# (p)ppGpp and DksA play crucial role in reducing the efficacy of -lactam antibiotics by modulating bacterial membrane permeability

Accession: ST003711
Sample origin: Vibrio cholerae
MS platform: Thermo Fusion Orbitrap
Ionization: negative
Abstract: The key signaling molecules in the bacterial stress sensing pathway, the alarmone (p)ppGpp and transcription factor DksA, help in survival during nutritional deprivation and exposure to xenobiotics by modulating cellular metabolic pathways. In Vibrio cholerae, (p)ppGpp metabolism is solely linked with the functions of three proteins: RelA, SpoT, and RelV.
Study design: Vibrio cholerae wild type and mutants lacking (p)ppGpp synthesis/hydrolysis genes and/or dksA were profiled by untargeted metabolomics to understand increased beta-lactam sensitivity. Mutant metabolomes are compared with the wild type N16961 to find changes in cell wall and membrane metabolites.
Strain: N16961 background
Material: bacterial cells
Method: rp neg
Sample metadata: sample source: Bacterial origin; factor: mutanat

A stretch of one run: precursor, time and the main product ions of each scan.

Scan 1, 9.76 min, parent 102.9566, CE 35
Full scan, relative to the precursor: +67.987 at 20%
80.3783[0.94]
66.7043[0.96]
63.8030[1.00]

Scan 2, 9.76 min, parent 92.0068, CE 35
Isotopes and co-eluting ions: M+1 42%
82.2368[0.98]
57.8061[1.00]
57.3948[0.94]
55.0742[0.83]
53.3403[0.81]
51.7124[0.88]
50.7383[0.81]

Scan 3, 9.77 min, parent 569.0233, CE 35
425.0021[0.44]
404.9958[0.61]
384.9879[0.80]
378.9791[0.35]
364.9817[1.00]
328.9824[0.27]
314.9854[0.20]
297.1532[0.27]
149.9755[0.21]
61.9879[0.56]

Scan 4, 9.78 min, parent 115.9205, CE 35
115.9204[0.67]
99.9255[1.00]
87.7544[0.08]
74.4579[0.09]
59.9040[0.10]
59.7243[0.11]
56.8169[0.10]

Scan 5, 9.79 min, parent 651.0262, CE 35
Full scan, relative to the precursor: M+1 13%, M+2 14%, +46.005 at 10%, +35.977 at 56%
507.0058[0.28]
486.9983[0.34]
466.9925[0.55]
446.9857[0.83]
440.9773[0.22]
426.9800[1.00]
376.9832[0.36]
311.1685[0.40]
174.9556[0.24]
61.9880[0.58]

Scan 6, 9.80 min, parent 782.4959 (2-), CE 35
782.4944[0.10]
715.5135[0.02]
714.5071[0.49]
478.2938[0.04]
281.2484[0.41]
254.2208[0.02]
253.2171[1.00]
196.0378[0.02]
173.5441[0.02]
140.0113[0.03]

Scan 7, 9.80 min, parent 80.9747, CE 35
69.8081[0.92]
67.8892[1.00]
61.7077[0.84]
57.8150[0.84]
56.0207[0.77]
51.7392[0.83]

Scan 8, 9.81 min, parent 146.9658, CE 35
61.9881[1.00]

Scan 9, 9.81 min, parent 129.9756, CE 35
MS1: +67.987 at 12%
61.9881[1.00]

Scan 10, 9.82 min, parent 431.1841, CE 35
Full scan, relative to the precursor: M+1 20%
330.9806[0.32]
324.9913[0.18]
304.9823[0.24]
302.9863[0.25]
242.9856[0.24]
226.9660[0.42]
180.9889[0.39]
158.9782[1.00]
130.9832[0.27]
61.9881[0.20]

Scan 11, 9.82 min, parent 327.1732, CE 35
327.1757[1.00]
299.1417[0.56]
242.9862[0.67]
191.9457[0.39]
190.9281[0.21]
185.0078[0.75]
184.0152[0.19]
146.9382[0.90]
102.9484[1.00]
61.9879[0.45]

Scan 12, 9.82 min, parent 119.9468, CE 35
86.7496[0.05]
75.5162[0.05]
71.6610[0.05]
66.2419[0.06]
64.4210[0.06]
63.9867[0.06]
61.9881[1.00]
60.5001[0.05]
54.1604[0.05]
50.7233[0.05]

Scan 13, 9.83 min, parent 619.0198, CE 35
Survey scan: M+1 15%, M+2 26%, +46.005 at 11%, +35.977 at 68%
495.0044[0.15]
474.9985[0.31]
454.9925[0.49]
434.9857[0.69]
414.9794[1.00]
364.9830[0.24]
345.9840[0.12]
255.2322[0.19]
152.9956[0.17]
61.9878[0.33]

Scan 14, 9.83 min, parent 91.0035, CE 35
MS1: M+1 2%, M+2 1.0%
73.8933[0.99]
57.7042[0.87]
56.8606[0.90]
56.7541[1.00]
55.1623[0.93]

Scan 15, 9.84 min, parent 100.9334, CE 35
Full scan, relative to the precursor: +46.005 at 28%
98.3310[1.00]
86.1380[0.84]
79.9150[0.93]
76.1747[0.92]
75.8630[0.82]
54.4295[0.88]
51.0465[0.88]

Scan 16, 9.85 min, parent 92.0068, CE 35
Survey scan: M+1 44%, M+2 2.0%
70.3433[0.93]
65.9023[0.84]
62.6521[0.75]
62.2964[0.87]
61.2230[0.77]
60.1348[0.73]
59.2398[1.00]
57.8796[0.78]

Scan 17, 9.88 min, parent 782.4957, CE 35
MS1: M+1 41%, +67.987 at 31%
782.4931[0.02]
714.5076[0.45]
478.2940[0.03]
281.2485[0.42]
254.2205[0.02]
253.2171[1.00]
196.0375[0.03]
140.0113[0.03]
78.9586[0.03]
61.9880[0.02]

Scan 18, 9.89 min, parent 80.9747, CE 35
64.9971[1.00]
63.0865[0.85]
55.0379[0.97]
54.9404[0.93]

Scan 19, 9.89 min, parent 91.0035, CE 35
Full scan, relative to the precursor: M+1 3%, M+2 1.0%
74.8452[0.98]
71.0878[1.00]

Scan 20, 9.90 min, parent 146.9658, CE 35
61.9881[1.00]

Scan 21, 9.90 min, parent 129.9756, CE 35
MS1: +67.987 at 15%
61.9881[1.00]
52.7102[0.01]

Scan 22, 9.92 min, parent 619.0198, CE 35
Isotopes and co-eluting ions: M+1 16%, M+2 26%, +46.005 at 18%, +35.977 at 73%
515.0135[0.16]
495.0046[0.21]
474.9989[0.43]
454.9910[0.66]
434.9857[0.58]
414.9789[1.00]
364.9830[0.15]
255.2324[0.28]
152.9950[0.18]
61.9881[0.55]

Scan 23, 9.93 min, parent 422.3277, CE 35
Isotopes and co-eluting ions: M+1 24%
377.6849[0.32]
318.9973[0.63]
316.9831[0.49]
298.9929[1.00]
297.1543[0.31]
278.9860[0.95]
204.9901[0.29]
140.1021[0.28]
92.0902[0.28]
61.9880[0.54]

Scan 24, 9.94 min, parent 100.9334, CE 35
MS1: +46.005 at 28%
98.7249[0.97]
66.6041[0.95]
62.4800[1.00]
54.8542[0.91]

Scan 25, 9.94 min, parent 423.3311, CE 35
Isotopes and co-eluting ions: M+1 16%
382.9745[0.38]
318.9989[0.29]
316.9825[0.71]
298.9923[0.58]
297.1541[0.29]
278.9864[1.00]
266.9869[0.39]
245.0293[0.30]
213.2401[0.33]
61.9878[0.29]

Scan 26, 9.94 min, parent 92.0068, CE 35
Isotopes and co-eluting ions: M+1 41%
85.2064[0.83]
82.8076[1.00]
78.3606[0.92]
75.9795[0.87]
68.6586[0.85]
68.2495[0.82]
61.6022[0.94]

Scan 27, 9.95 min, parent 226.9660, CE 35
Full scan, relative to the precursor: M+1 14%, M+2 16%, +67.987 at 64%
221.2623[0.08]
181.0094[0.08]
162.9984[0.34]
158.9783[0.49]
142.9921[0.46]
130.9833[1.00]
102.9884[0.44]
92.9954[0.56]
86.9934[0.12]
61.9052[0.08]

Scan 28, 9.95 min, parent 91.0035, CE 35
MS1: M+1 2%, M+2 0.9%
81.8425[0.86]
64.7677[0.87]
61.1097[0.96]
59.2380[1.00]

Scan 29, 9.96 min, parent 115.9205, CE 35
115.9204[0.95]
112.4581[0.08]
99.9255[1.00]
92.5915[0.09]
81.8068[0.08]
68.5677[0.08]
67.7558[0.08]
63.6071[0.09]
58.7451[0.09]
57.4796[0.08]

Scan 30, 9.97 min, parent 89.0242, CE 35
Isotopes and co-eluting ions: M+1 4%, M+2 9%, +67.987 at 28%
89.0240[1.00]
67.0708[0.29]
63.9514[0.28]
51.9833[0.26]

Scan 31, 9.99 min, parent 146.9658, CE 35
61.9881[1.00]

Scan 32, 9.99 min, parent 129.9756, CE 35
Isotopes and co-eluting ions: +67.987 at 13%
77.5945[0.01]
61.9881[1.00]
52.3588[0.01]

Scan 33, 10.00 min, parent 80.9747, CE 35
79.0339[0.95]
78.0628[1.00]
66.0067[0.98]
57.1021[0.87]

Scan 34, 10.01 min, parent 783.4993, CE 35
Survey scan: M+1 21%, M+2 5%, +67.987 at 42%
715.5110[0.53]
714.5074[0.07]
282.2517[0.26]
281.2484[0.35]
254.2204[0.51]
253.2171[1.00]
196.0384[0.03]
140.0114[0.06]
78.9585[0.03]
61.9879[0.06]

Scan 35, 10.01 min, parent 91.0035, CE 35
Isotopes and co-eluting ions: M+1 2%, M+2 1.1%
89.3940[0.98]
82.2064[0.89]
78.7031[0.87]
78.4297[0.83]
60.7448[0.79]
57.8209[0.78]
54.5197[1.00]

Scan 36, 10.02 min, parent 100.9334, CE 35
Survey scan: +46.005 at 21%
91.7899[0.92]
91.4586[1.00]
90.3068[0.97]
77.3564[0.87]
70.3342[0.89]
63.1326[0.88]
55.9223[0.94]
53.6419[0.91]
53.5971[0.87]
53.1889[0.88]

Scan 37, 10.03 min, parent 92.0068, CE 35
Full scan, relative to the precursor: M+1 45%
75.4444[1.00]
51.8412[0.77]
51.1896[0.87]

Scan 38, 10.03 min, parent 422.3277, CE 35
419.3305[0.21]
318.9987[0.29]
311.1682[0.22]
298.9922[0.71]
278.9861[1.00]
266.9856[0.28]
263.2876[0.22]
228.9881[0.22]
201.0670[0.22]
187.8369[0.25]

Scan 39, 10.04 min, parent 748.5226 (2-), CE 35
748.5200[1.00]
284.2672[0.10]
283.2648[0.17]
282.2517[0.46]
281.2483[0.64]
256.2360[0.16]
255.2335[0.33]
254.2206[0.31]
253.2169[0.50]
152.9955[0.12]

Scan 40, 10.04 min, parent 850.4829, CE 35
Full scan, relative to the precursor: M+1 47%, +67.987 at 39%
782.4962[0.10]
715.5131[0.03]
714.5074[0.39]
478.2943[0.03]
281.2485[0.40]
253.2170[1.00]
149.9979[0.03]
140.0110[0.02]
112.9853[0.03]
78.9584[0.04]

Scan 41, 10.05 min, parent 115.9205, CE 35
115.9204[0.79]
106.8407[0.08]
99.9254[1.00]
97.7066[0.08]
92.6482[0.08]
87.2335[0.10]
76.3185[0.08]
72.2177[0.08]
62.2494[0.08]
61.7657[0.09]

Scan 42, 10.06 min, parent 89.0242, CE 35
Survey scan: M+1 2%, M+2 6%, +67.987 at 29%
89.0242[1.00]
65.8964[0.15]
60.9621[0.13]
56.9488[0.13]
55.0834[0.13]

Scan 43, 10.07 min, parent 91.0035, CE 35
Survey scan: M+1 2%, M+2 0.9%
85.7054[0.99]
73.9611[0.89]
72.6821[1.00]
65.2379[0.89]
58.8796[0.86]

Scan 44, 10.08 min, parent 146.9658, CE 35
61.9881[1.00]
59.5645[0.01]

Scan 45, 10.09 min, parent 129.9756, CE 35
93.0156[0.01]
72.8906[0.01]
61.9881[1.00]

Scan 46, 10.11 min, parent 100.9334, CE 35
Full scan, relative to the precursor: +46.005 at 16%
63.9346[1.00]

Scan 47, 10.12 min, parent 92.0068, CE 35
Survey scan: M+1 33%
85.3891[1.00]
73.3167[0.88]

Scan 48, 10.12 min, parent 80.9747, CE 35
69.3468[0.82]
69.2725[0.88]
61.8193[1.00]
56.8325[0.86]

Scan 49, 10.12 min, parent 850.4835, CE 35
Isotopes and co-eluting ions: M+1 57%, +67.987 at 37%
782.4954[0.09]
715.5102[0.02]
714.5073[0.37]
478.2930[0.03]
281.2484[0.39]
253.2171[1.00]
196.0373[0.03]
140.0115[0.03]
112.9851[0.04]
78.9586[0.03]

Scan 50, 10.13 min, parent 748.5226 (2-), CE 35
748.5195[1.00]
284.2669[0.08]
283.2658[0.09]
282.2519[0.29]
281.2483[0.44]
256.2361[0.14]
255.2337[0.22]
254.2205[0.27]
253.2171[0.38]
152.9951[0.08]

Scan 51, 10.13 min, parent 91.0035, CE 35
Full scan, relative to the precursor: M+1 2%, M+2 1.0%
76.2593[0.75]
67.1812[0.90]
66.6049[0.79]
60.5814[0.79]
55.6829[0.80]
52.8136[1.00]
50.3954[0.73]

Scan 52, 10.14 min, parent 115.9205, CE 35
115.9204[0.62]
99.9254[1.00]
78.0462[0.07]
68.9878[0.06]
63.0208[0.07]
60.0387[0.08]
54.0434[0.06]

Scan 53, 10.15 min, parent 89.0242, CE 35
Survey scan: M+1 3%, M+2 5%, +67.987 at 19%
89.0241[1.00]
80.1859[0.18]
79.1639[0.21]
52.9161[0.17]
51.8886[0.20]

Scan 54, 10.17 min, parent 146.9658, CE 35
122.5530[0.01]
81.7360[0.01]
72.0980[0.01]
61.9881[1.00]

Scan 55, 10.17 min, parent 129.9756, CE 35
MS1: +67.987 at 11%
100.9330[0.01]
99.0500[0.01]
72.8856[0.01]
61.9881[1.00]

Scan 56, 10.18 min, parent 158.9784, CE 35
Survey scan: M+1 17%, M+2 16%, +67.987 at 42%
130.9832[0.56]
112.9851[0.08]
102.9884[1.00]
68.9953[0.18]

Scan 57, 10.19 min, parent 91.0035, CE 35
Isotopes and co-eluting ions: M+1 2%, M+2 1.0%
88.4729[0.83]
88.3063[0.84]
74.6451[0.89]
73.9388[0.89]
67.5168[0.73]
66.7416[0.89]
61.4745[0.71]
56.8809[0.84]
53.0182[1.00]
52.2573[0.81]

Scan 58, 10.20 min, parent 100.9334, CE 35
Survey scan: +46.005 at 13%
95.0165[0.86]
79.9718[0.83]
79.9595[0.82]
79.0522[0.89]
69.9001[0.93]
60.0897[0.86]
55.9030[0.84]
54.0429[0.78]
52.9643[0.98]
50.0782[1.00]

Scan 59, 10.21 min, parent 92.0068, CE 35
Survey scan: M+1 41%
84.2040[1.00]
60.5666[0.74]
55.5704[0.77]

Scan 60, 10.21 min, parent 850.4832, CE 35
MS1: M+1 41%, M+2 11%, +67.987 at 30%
782.4940[0.12]
714.5076[0.44]
478.2945[0.03]
281.2484[0.37]
253.2171[1.00]
196.0382[0.03]
140.0114[0.04]
112.9851[0.03]
78.9587[0.02]
61.9881[0.03]

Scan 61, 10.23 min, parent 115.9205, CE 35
115.9202[0.57]
103.0409[0.06]
99.9255[1.00]
83.9305[0.07]

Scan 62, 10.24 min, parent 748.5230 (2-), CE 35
748.5198[1.00]
284.2681[0.11]
283.2659[0.13]
282.2519[0.44]
281.2486[0.61]
256.2365[0.15]
255.2335[0.29]
254.2206[0.34]
253.2171[0.50]
152.9955[0.14]

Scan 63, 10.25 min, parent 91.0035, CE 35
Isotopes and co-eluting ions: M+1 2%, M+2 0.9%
67.8553[0.94]
59.2598[1.00]
54.4315[0.94]
54.1092[0.95]

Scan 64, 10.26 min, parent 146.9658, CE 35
128.9212[0.01]
119.9176[0.01]
64.9283[0.01]
61.9880[1.00]

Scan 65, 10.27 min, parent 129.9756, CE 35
118.5945[0.02]
104.2547[0.02]
101.5709[0.02]
95.4383[0.02]
89.4103[0.01]
75.5537[0.02]
61.9881[1.00]
60.9741[0.02]

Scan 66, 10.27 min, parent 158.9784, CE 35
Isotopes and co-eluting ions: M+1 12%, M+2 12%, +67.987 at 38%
134.9746[0.09]
130.9832[0.77]
120.0722[0.08]
112.9855[0.08]
102.9884[1.00]
86.9933[0.11]
80.8901[0.08]
68.9953[0.32]
59.9958[0.08]

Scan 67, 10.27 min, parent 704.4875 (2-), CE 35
704.4865[0.73]
540.9693[0.04]
452.2781[0.27]
269.2121[1.00]
265.1483[0.04]
255.2329[0.67]
253.2172[0.04]
196.0374[0.09]
140.0113[0.05]
59.0135[0.18]

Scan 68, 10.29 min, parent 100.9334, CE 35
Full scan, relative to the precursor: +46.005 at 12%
91.0201[0.89]
89.5410[0.92]
85.2984[0.86]
78.1952[0.93]
67.9734[0.83]
66.4513[1.00]

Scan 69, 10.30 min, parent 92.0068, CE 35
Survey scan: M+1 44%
85.4828[0.86]
85.1333[0.89]
85.1103[0.95]
83.5420[1.00]
80.3153[0.94]
79.4675[0.85]
61.0816[0.93]
60.9751[0.90]
55.4179[1.00]

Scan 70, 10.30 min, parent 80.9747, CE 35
68.9843[0.82]
65.2300[1.00]
59.8035[0.85]

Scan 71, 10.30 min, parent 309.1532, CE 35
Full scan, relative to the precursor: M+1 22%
309.1530[1.00]
237.0588[0.03]
224.9955[0.04]
224.0508[0.02]
223.0434[0.06]
210.0351[0.04]
209.0272[0.06]
204.9891[0.11]
183.0116[0.05]
96.9596[0.04]

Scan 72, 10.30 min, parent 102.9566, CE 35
71.9731[0.90]
69.4022[0.94]
65.8078[1.00]
58.4544[0.86]

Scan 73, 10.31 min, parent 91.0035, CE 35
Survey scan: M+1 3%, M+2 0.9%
86.2392[0.94]
75.7209[1.00]
74.6385[0.96]

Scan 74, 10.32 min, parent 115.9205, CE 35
115.9204[0.69]
99.9254[1.00]
70.8895[0.09]
61.0508[0.07]

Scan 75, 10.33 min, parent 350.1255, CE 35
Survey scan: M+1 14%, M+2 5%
350.1259[0.05]
293.9882[0.01]
266.1510[0.04]
265.1477[1.00]
152.0396[0.01]
129.8488[0.01]
100.0659[0.01]
96.9598[0.49]
61.9881[0.06]

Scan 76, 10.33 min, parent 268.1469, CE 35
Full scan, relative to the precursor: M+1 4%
268.1458[0.59]
260.8236[0.01]
253.0359[0.01]
101.0399[0.01]
98.9638[0.17]
98.9556[1.00]
97.9590[0.02]
96.9599[0.09]
91.9715[0.01]
81.9524[0.02]

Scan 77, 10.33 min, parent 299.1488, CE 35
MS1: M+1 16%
299.1496[1.00]
253.2536[0.17]
199.0228[0.02]
186.0154[0.04]
185.0165[0.09]
185.0077[0.64]
184.0152[0.18]
183.0118[0.11]
171.9995[0.02]
81.9528[0.02]

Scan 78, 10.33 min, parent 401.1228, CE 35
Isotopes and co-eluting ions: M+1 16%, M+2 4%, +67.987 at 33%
333.1348[0.05]
296.9966[0.01]
266.1512[0.05]
265.1478[1.00]
218.7864[0.01]
150.0024[0.01]
149.9436[0.01]
112.9849[0.01]
96.9598[0.23]
51.0754[0.01]

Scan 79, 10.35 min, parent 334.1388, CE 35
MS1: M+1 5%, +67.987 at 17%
267.1432[0.10]
266.1510[1.00]
265.1476[0.35]
211.0600[0.02]
112.9849[0.03]
108.8962[0.03]
98.9554[0.04]
96.9598[0.60]
61.9880[0.06]
50.9777[0.03]

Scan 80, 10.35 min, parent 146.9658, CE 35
81.9177[0.01]
71.9707[0.01]
64.9690[0.01]
62.0253[0.02]
61.9881[1.00]

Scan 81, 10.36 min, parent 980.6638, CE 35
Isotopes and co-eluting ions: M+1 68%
929.8435[0.01]
793.7827[0.02]
623.2453[0.01]
297.1530[0.02]
265.1477[1.00]
223.1334[0.01]
217.1579[0.01]
200.2553[0.01]
96.9598[0.18]
75.0276[0.01]

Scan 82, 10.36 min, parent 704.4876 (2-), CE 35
704.4868[0.84]
452.2781[0.28]
269.2121[1.00]
255.2328[0.70]
251.2014[0.03]
196.0374[0.08]
173.5439[0.04]
140.0113[0.04]
61.9880[0.03]
59.0136[0.14]

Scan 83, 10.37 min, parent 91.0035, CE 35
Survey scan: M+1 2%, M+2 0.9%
87.3556[0.99]
78.3465[0.93]
64.8224[1.00]
63.9327[0.94]

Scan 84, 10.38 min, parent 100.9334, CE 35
82.2810[0.93]
60.1972[1.00]
56.3141[0.84]

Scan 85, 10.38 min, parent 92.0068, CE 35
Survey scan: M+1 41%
85.0387[1.00]
82.7522[0.94]
66.5646[0.83]

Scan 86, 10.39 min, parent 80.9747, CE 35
79.2209[0.73]
50.8090[1.00]

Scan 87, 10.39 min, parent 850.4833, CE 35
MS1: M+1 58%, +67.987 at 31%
782.4973[0.08]
714.5076[0.45]
478.2939[0.02]
297.1526[0.02]
281.2484[0.36]
254.2204[0.03]
253.2170[1.00]
196.0376[0.02]
140.0110[0.03]
112.9851[0.04]

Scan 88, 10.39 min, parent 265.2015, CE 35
96.9598[1.00]
79.9571[0.02]

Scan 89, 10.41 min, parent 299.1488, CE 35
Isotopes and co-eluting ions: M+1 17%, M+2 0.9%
299.1492[1.00]
253.2534[0.04]
200.0312[0.01]
199.0231[0.02]
186.0159[0.06]
185.0166[0.10]
185.0077[0.65]
184.0152[0.15]
183.0118[0.10]
171.9995[0.01]

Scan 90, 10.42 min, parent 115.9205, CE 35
115.9203[0.75]
103.2148[0.08]
99.9255[1.00]
77.2877[0.07]
66.5244[0.07]

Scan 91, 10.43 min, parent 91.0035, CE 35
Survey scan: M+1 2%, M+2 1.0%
81.0621[0.86]
80.2033[0.93]
68.2365[0.92]
63.4306[0.91]
56.9105[0.87]
52.6216[0.95]
51.2231[1.00]

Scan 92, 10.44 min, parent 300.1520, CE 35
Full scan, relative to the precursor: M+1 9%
300.1506[1.00]
217.2332[0.02]
187.9405[0.02]
187.0180[0.04]
186.0099[0.19]
185.0163[0.07]
185.0078[0.28]
184.0143[0.04]
94.0671[0.02]
52.0355[0.02]

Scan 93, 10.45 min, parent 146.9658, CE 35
145.1303[0.02]
137.8434[0.02]
116.1188[0.02]
86.9956[0.02]
61.9881[1.00]

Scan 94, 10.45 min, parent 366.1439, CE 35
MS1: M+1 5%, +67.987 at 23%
299.1464[0.07]
298.1560[1.00]
297.1525[0.26]
275.9532[0.02]
185.0227[0.02]
184.0195[0.02]
184.0150[0.02]
183.0114[0.09]
150.0066[0.02]
149.9984[0.03]

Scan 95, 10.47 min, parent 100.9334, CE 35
95.0277[0.85]
74.0595[0.87]
66.9835[0.87]
63.0444[0.97]
57.0340[1.00]

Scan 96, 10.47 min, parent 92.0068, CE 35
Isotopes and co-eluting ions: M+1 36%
89.8869[0.87]
85.3200[0.82]
66.3933[0.98]
65.3826[1.00]
62.7024[0.82]
56.1977[0.86]
53.5860[0.87]
50.8928[0.89]

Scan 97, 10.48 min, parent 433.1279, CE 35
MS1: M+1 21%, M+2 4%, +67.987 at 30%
395.2181[0.01]
365.1404[0.06]
340.9137[0.02]
298.1564[0.07]
297.1527[1.00]
200.2158[0.01]
184.0199[0.02]
183.0116[0.04]
161.9110[0.01]
61.9880[0.02]

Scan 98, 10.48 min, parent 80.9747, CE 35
59.3305[1.00]

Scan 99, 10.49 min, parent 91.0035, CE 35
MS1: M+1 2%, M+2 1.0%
78.8127[0.90]
65.4727[1.00]

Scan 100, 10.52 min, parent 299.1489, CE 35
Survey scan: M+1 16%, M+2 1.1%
299.1459[1.00]
237.2224[0.02]
199.0231[0.02]
186.0243[0.02]
186.0158[0.14]
185.0164[0.09]
185.0077[0.55]
184.0150[0.12]
183.0119[0.10]
171.9995[0.02]
